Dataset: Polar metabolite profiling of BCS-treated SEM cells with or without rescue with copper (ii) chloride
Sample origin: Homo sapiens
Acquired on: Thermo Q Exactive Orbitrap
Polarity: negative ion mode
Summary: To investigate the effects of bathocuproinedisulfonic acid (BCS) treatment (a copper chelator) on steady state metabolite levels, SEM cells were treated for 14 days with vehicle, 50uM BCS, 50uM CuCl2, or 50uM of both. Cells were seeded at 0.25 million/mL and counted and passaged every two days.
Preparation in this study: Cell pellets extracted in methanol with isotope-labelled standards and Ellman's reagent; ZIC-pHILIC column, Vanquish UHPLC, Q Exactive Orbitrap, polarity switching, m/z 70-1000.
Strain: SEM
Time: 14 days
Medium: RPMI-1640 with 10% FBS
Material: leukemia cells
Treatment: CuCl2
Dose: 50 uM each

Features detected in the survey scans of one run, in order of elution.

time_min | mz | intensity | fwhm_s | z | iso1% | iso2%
18.42 | 374.888 | 1.1e5 | 6 | - | - | -
18.42 | 332.901 | 1.0e5 | 6 | - | - | -
18.44 | 314.919 | 4.1e5 | 18 | - | - | -
18.44 | 229.025 | 3.1e5 | 15 | - | - | -
18.44 | 180.926 | 2.3e5 | 6 | - | - | -
18.44 | 417.862 | 2.2e5 | 10 | - | - | -
18.44 | 230.947 | 2.0e5 | 9 | - | - | -
18.44 | 420.864 | 1.9e5 | 4 | - | - | -
18.44 | 222.915 | 1.7e5 | 11 | - | - | -
18.44 | 262.907 | 1.7e5 | 10 | - | - | -
18.44 | 220.147 | 1.5e5 | 15 | - | - | -
18.44 | 540.820 | 1.5e5 | 6 | - | - | -
18.47 | 767.419 | 6.2e5 | 31 | - | - | -
18.47 | 163.015 | 3.9e5 | 22 | - | - | -
18.47 | 378.886 | 3.1e5 | 20 | - | - | -
18.47 | 228.915 | 3.1e5 | 16 | - | - | -
18.47 | 142.982 | 2.4e5 | 29 | - | - | -
18.47 | 211.953 | 2.3e5 | 12 | - | - | -
18.47 | 79.865 | 2.2e5 | 6 | - | - | -
18.47 | 227.258 | 1.1e5 | 4 | - | - | -
18.47 | 375.869 | 1.1e5 | 6 | - | - | -
18.47 | 226.018 | 1.1e5 | 8 | - | - | -
18.49 | 560.318 | 6.1e5 | 16 | - | - | -
18.49 | 873.384 | 5.7e5 | 32 | - | - | -
18.49 | 402.884 | 5.4e5 | 20 | - | - | -
18.49 | 789.744 | 3.0e5 | 6 | - | - | -
18.49 | 156.955 | 2.9e5 | 22 | - | - | -
18.49 | 315.402 | 2.4e5 | 10 | - | - | -
18.49 | 244.963 | 2.2e5 | 20 | - | - | -
18.49 | 527.330 | 2.0e5 | 18 | - | - | -
18.49 | 567.832 | 1.8e5 | 10 | - | - | -
18.49 | 485.853 | 1.5e5 | 13 | - | - | -
18.51 | 666.282 | 7.7e5 | 19 | - | - | -
18.51 | 489.853 | 3.3e5 | 18 | - | - | -
18.52 | 402.872 | 1.5e6 | 20 | - | - | -
18.52 | 376.907 | 1.5e6 | 22 | 1 | 11 | -
18.52 | 908.711 | 1.3e6 | 20 | - | - | -
18.52 | 613.803 | 1.2e6 | 19 | - | - | -
18.52 | 190.955 | 1.1e6 | 25 | - | - | -
18.52 | 507.836 | 1.1e6 | 19 | 1 | 49 | -
18.52 | 758.759 | 8.6e5 | 19 | - | - | -
18.52 | 845.230 | 5.1e5 | 9 | - | - | -
18.52 | 356.904 | 4.9e5 | 6 | - | - | -
18.52 | 220.179 | 4.6e5 | 6 | - | - | -
18.52 | 522.863 | 4.3e5 | 18 | - | - | -
18.52 | 825.231 | 4.0e5 | 16 | - | - | -
18.52 | 168.973 | 3.5e5 | 16 | - | - | -
18.52 | 188.930 | 2.9e5 | 12 | - | - | -
18.52 | 588.836 | 2.6e5 | 22 | - | - | -
18.52 | 620.816 | 2.1e5 | 10 | - | - | -
18.52 | 388.887 | 2.1e5 | 16 | - | - | -
18.52 | 653.797 | 2.0e5 | 20 | - | - | -
18.52 | 223.029 | 1.9e5 | 6 | - | - | -
18.52 | 286.891 | 1.8e5 | 20 | - | - | -
18.52 | 198.984 | 1.8e5 | 23 | - | - | -
18.52 | 100.219 | 1.5e5 | 15 | - | - | -
18.52 | 481.888 | 1.5e5 | 6 | - | - | -
18.52 | 394.851 | 1.5e5 | 23 | - | - | -
18.54 | 453.850 | 1.7e6 | 19 | - | - | -
18.54 | 484.850 | 1.7e6 | 19 | - | - | -
18.54 | 230.936 | 1.7e6 | 26 | - | - | -
18.54 | 400.912 | 3.1e5 | 18 | - | - | -
18.54 | 294.938 | 2.0e5 | 22 | - | - | -
18.54 | 80.012 | 1.5e6 | 32 | - | - | -
18.54 | 269.958 | 1.4e6 | 22 | - | - | -
18.54 | 171.960 | 1.3e6 | 26 | - | - | -
18.54 | 877.714 | 1.2e6 | 22 | - | - | -
18.54 | 825.733 | 1.0e6 | 18 | 1 | 43 | -
18.54 | 754.088 | 8.2e5 | 12 | - | - | -
18.54 | 190.944 | 7.6e5 | 22 | - | - | -
18.54 | 482.871 | 7.4e5 | 19 | - | - | -
18.54 | 686.281 | 6.7e5 | 12 | - | - | -
18.54 | 719.266 | 6.5e5 | 15 | 2 | 107 | -
18.54 | 295.405 | 5.3e5 | 19 | - | - | -
18.54 | 389.877 | 4.6e5 | 10 | - | - | -
18.54 | 480.853 | 4.6e5 | 19 | - | - | -
18.54 | 792.246 | 4.6e5 | 20 | - | - | -
18.54 | 560.818 | 4.5e5 | 10 | - | - | -
18.54 | 145.984 | 4.5e5 | 25 | - | - | -
18.54 | 266.929 | 4.5e5 | 37 | - | - | -
18.54 | 186.972 | 3.4e5 | 16 | - | - | -
18.54 | 229.021 | 3.4e5 | 13 | - | - | -
18.54 | 124.972 | 3.3e5 | 22 | - | - | -
18.54 | 696.776 | 3.1e5 | 22 | - | - | -
18.54 | 932.699 | 3.0e5 | 13 | - | - | -
18.54 | 386.881 | 2.6e5 | 8 | - | - | -
18.54 | 375.923 | 2.6e5 | 20 | - | - | -
18.54 | 898.210 | 2.4e5 | 9 | - | - | -
18.54 | 419.866 | 2.2e5 | 7 | - | - | -
18.54 | 648.121 | 2.1e5 | 15 | - | - | -
18.54 | 384.876 | 2.1e5 | 16 | - | - | -
18.54 | 73.978 | 1.9e5 | 9 | - | - | -
18.54 | 401.082 | 1.9e5 | 16 | - | - | -
18.54 | 412.886 | 1.8e5 | 27 | - | - | -
18.54 | 76.200 | 1.7e5 | 15 | - | - | -
18.54 | 555.827 | 1.6e5 | 15 | - | - | -
18.54 | 82.087 | 1.4e5 | 12 | - | - | -
18.54 | 163.975 | 1.4e5 | 6 | - | - | -
18.54 | 392.856 | 1.2e5 | 21 | - | - | -
18.54 | 601.806 | 1.2e5 | 9 | - | - | -
